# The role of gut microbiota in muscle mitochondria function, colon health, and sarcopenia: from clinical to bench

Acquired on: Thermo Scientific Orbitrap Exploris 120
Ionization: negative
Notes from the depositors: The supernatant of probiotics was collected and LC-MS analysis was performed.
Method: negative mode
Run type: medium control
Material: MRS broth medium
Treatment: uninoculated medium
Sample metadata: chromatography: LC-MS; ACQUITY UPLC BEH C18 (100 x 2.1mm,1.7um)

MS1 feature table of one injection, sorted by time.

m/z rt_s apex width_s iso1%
610.3 190 6.0e5 3 36
269.1 190 6.0e5 3 -
457.2 190 5.9e5 3 -
172.1 190 5.7e5 4 -
275.1 190 5.6e5 3 -
366.1 190 5.3e5 3 -
296.1 190 5.0e5 3 22
610.8 190 4.1e5 2 -
435.2 190 3.9e5 3 -
416.2 190 3.1e5 6 -
340.1 190 3.1e5 6 -
443.2 190 3.0e5 8 -
386.2 190 2.8e5 3 -
452.3 190 2.7e5 3 -
98.0 190 2.4e5 19 -
355.2 190 2.3e5 6 -
528.3 190 2.1e5 3 -
310.2 190 2.1e5 3 -
294.9 190 2.1e5 5 -
322.1 190 1.9e5 7 -
308.1 190 1.8e5 4 -
558.3 190 1.8e5 6 -
223.0 190 1.7e5 3 -
400.2 190 1.7e5 6 -
279.0 190 1.6e5 3 -
568.3 190 1.6e5 3 -
166.0 190 1.5e5 6 -
446.2 190 1.4e5 4 -
787.3 190 1.4e5 5 47
633.3 190 1.3e5 6 56
374.2 190 1.3e5 7 -
551.3 190 1.3e5 2 -
481.1 190 1.2e5 4 -
554.2 190 1.2e5 3 -
211.1 190 1.1e5 5 -
321.1 190 1.0e5 6 -
497.3 190 9.2e4 7 -
122.0 190 8.8e4 14 -
625.3 190 8.8e4 5 -
533.2 190 8.8e4 7 -
492.9 190 6.4e4 3 -
808.4 190 6.1e4 4 -
133.1 191 1.6e6 3 -
105.0 191 1.5e6 4 -
383.1 191 1.5e6 3 22
331.2 191 9.0e5 4 12
244.1 191 5.5e5 5 -
770.4 191 5.0e5 3 44
283.3 191 3.6e5 11 26
217.1 191 3.6e5 3 -
236.1 191 3.6e5 7 -
152.0 191 3.3e5 4 -
286.1 191 2.8e5 6 -
318.1 191 2.8e5 3 -
111.0 191 2.1e5 19 -
281.2 191 1.9e5 17 -
206.1 191 1.8e5 5 -
650.3 191 1.7e5 3 -
170.1 191 1.5e5 5 -
438.2 191 1.4e5 5 -
248.1 191 1.3e5 5 -
544.3 191 1.2e5 10 -
334.1 191 1.1e5 4 -
249.1 191 1.1e5 6 -
205.0 191 8.2e4 3 -
196.1 191 1.6e6 3 7
341.2 191 9.8e5 5 -
513.3 191 5.1e5 4 30
233.0 191 4.3e5 4 -
375.2 191 3.7e5 5 -
560.8 191 3.3e5 4 -
812.4 191 3.0e5 3 -
389.2 191 2.6e5 4 -
392.2 191 2.3e5 5 -
100.0 191 2.3e5 6 -
132.1 191 2.2e5 5 -
561.3 191 1.8e5 6 -
512.2 191 1.7e5 5 -
495.2 191 1.4e5 7 -
309.2 191 1.2e5 11 -
531.3 191 4.9e4 10 -
108.0 191 4.7e4 13 -
188.1 192 1.7e6 3 -
163.1 192 8.0e5 3 -
329.1 192 6.6e5 5 -
315.2 192 6.0e5 5 -
500.2 192 4.9e5 3 20
313.1 192 4.4e5 4 -
300.1 192 3.7e5 5 -
154.1 192 1.8e5 4 -
456.2 192 1.2e5 7 -
138.1 192 6.5e4 5 -
295.1 192 4.9e4 5 -
339.1 193 1.6e6 3 -
228.1 193 1.3e6 3 -
256.1 193 1.2e6 5 -
193.1 193 1.1e6 3 -
749.4 193 1.1e6 5 42
420.2 193 8.7e5 5 -
655.3 193 5.4e5 5 34
290.1 193 5.0e5 3 -
601.3 193 4.9e5 5 35
671.3 193 3.4e5 3 -
434.2 193 3.3e5 3 -
402.2 193 2.9e5 5 -
483.2 193 2.9e5 7 -
288.1 193 2.9e5 3 -
81.1 193 2.8e5 3 -
730.4 193 2.8e5 3 -
431.2 193 2.7e5 5 -
473.2 193 2.6e5 9 -
879.4 193 1.7e5 5 49
361.2 193 1.5e5 6 -
399.2 193 1.4e5 5 -
532.2 193 1.4e5 4 -
266.1 193 1.2e5 3 -
545.3 193 9.5e4 3 -
725.4 193 8.3e4 7 -
350.9 193 6.4e4 5 -
301.2 193 1.7e6 5 13
596.3 193 1.3e6 3 31
726.4 193 1.1e6 3 41
242.0 193 1.1e6 3 12
213.1 193 1.0e6 6 -
335.1 193 8.1e5 4 -
439.2 193 7.5e5 3 18
255.2 193 6.1e5 9 -
377.1 193 5.8e5 3 -
477.2 193 5.3e5 3 17
582.3 193 5.3e5 4 -
155.0 193 5.1e5 3 -
453.2 193 4.5e5 3 -
252.1 193 4.5e5 4 -
327.1 193 4.4e5 3 -
285.1 193 2.9e5 3 -
632.3 193 2.9e5 3 -
432.2 193 2.3e5 5 -
118.1 193 2.1e5 3 -
546.2 193 2.1e5 3 -
298.1 193 1.9e5 4 -
539.2 193 1.8e5 3 -
401.1 193 1.7e5 3 -
569.3 193 1.6e5 5 55
195.1 193 1.5e5 4 -
422.2 193 1.4e5 3 -
681.4 193 1.4e5 3 -
562.3 193 1.4e5 6 -
630.3 193 1.2e5 3 -
541.3 193 1.1e5 5 -
780.4 193 9.8e4 5 -
123.1 193 8.7e4 8 -
661.4 193 8.7e4 5 -
282.1 193 8.0e4 11 -
134.0 193 7.6e4 5 -
567.3 193 6.6e4 5 -
576.3 194 1.8e6 3 29
165.0 194 1.4e6 3 -
235.1 194 1.4e6 3 -
145.1 194 1.1e6 3 -
503.2 194 9.0e5 3 23
442.2 194 6.5e5 7 -
651.3 194 5.1e5 3 30
450.2 194 4.7e5 9 16
357.3 194 3.9e5 3 -
204.1 194 2.2e5 4 -
391.2 194 2.1e5 3 -
573.3 194 2.0e5 3 -
540.3 194 1.5e5 3 -
234.1 194 1.3e5 5 -
411.2 194 9.2e4 6 -
604.3 194 8.8e4 3 -
560.2 194 7.1e4 5 -
685.4 194 5.8e4 5 -
502.2 195 1.5e6 3 -
519.2 195 1.1e6 3 22
209.1 195 7.2e5 3 -
479.2 195 7.1e5 2 22
372.2 195 6.3e5 6 -
403.2 195 4.6e5 7 -
381.1 195 3.9e5 3 -
218.1 195 3.6e5 7 -
227.1 195 3.2e5 3 -
564.3 195 2.5e5 3 25
861.4 195 2.1e5 6 37
330.1 195 2.1e5 3 -
509.3 195 2.0e5 5 41
263.1 195 1.9e5 4 -
410.2 195 1.8e5 3 -
353.1 195 1.7e5 4 -
485.2 195 1.5e5 3 -
482.2 195 1.5e5 3 -
449.7 195 1.4e5 3 -
824.4 195 1.2e5 5 -
887.4 195 1.2e5 2 -
713.4 195 8.8e4 6 -
615.3 195 8.2e4 4 -
665.3 195 7.3e4 3 -
622.3 195 7.0e4 3 -
508.2 195 2.3e5 4 -
153.1 195 1.1e5 3 -
